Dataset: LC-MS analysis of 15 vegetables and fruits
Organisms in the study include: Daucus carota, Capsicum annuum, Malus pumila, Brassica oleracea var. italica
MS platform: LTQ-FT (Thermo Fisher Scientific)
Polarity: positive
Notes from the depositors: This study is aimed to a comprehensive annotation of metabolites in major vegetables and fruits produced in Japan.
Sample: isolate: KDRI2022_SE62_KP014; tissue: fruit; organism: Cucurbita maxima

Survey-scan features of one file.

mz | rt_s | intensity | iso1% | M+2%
359.261 | 4784 | 2.1e4 | - | -
358.367 | 4784 | 1.7e4 | - | -
653.262 | 4784 | 5.3e3 | - | -
394.299 | 4784 | 3.5e3 | - | -
595.288 | 4788 | 1.4e4 | - | -
879.473 | 4788 | 5.8e3 | - | -
670.705 | 4788 | 5.4e3 | - | -
747.086 | 4792 | 1.6e4 | - | -
964.820 | 4792 | 1.3e4 | - | -
505.251 | 4792 | 1.2e4 | - | -
287.123 | 4792 | 1.0e4 | - | -
288.254 | 4792 | 9.2e3 | - | -
478.164 | 4792 | 9.2e3 | - | -
1009.498 | 4792 | 7.8e3 | - | -
478.416 | 4792 | 7.1e3 | - | -
1124.107 | 4792 | 7.1e3 | - | -
1127.641 | 4792 | 5.2e3 | - | -
269.210 | 4792 | 4.3e3 | - | -
337.274 | 4795 | 5.1e4 | 21 | -
460.282 | 4795 | 2.5e4 | 23 | -
675.749 | 4795 | 2.2e4 | - | -
843.093 | 4795 | 1.8e4 | - | -
497.266 | 4795 | 1.6e4 | - | -
748.639 | 4795 | 1.3e4 | - | -
279.137 | 4795 | 1.3e4 | - | -
959.664 | 4795 | 1.2e4 | - | -
615.789 | 4795 | 9.8e3 | - | -
516.248 | 4795 | 7.4e3 | - | -
743.891 | 4795 | 6.6e3 | - | -
836.549 | 4795 | 6.1e3 | - | -
410.192 | 4795 | 4.8e3 | - | -
962.575 | 4799 | 2.7e4 | 51 | 19
846.071 | 4799 | 7.3e3 | - | -
409.145 | 4799 | 5.3e3 | - | -
599.412 | 4799 | 4.7e3 | - | -
343.266 | 4802 | 4.5e4 | - | -
314.341 | 4802 | 1.7e4 | - | -
287.046 | 4802 | 7.8e3 | - | -
971.618 | 4802 | 7.0e3 | - | -
512.275 | 4805 | 6.3e3 | - | -
